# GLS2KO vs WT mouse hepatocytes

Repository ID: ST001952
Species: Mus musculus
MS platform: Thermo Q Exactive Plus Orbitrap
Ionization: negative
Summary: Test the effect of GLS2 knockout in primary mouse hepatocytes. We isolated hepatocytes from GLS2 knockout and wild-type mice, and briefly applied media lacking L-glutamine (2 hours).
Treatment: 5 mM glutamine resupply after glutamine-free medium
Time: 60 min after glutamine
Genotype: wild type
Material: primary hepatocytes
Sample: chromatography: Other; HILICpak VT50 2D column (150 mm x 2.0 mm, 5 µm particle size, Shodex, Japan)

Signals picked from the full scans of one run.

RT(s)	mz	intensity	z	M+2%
427	112.969	6.2e4	-	-
427	764.776	6.0e4	-	-
427	762.779	5.1e4	1	-
427	436.860	4.6e4	-	-
428	127.052	4.9e4	-	-
428	113.025	4.7e4	-	-
430	89.024	1.5e5	-	-
430	112.864	7.1e4	-	-
431	113.109	1.2e5	-	-
432	317.952	2.7e5	-	-
432	714.847	2.2e5	1	34
432	568.841	2.2e5	1	56
432	502.850	1.8e5	-	-
432	636.830	1.7e5	1	69
432	704.819	1.4e5	1	54
432	850.825	9.3e4	-	-
432	772.807	8.3e4	1	78
432	239.935	6.3e4	-	-
432	840.796	6.1e4	1	64
434	112.969	5.4e4	-	-
436	249.964	3.1e5	1	-
437	782.836	1.5e5	1	-
438	114.936	1.2e5	-	-
438	112.969	7.9e4	-	-
438	113.003	6.3e4	-	-
439	112.405	4.7e4	-	-
441	69.009	1.6e5	-	-
442	114.936	1.2e5	-	-
442	196.023	5.9e4	-	-
442	113.025	5.2e4	-	-
443	91.004	1.5e5	-	-
443	719.862	4.7e4	-	-
443	100.946	1.4e5	-	-
443	84.991	7.7e4	-	-
443	112.946	4.9e4	-	-
444	88.040	9.8e4	-	-
444	918.811	5.0e4	-	-
445	112.864	9.5e4	-	-
445	589.902	9.0e4	-	-
447	112.863	3.3e5	-	-
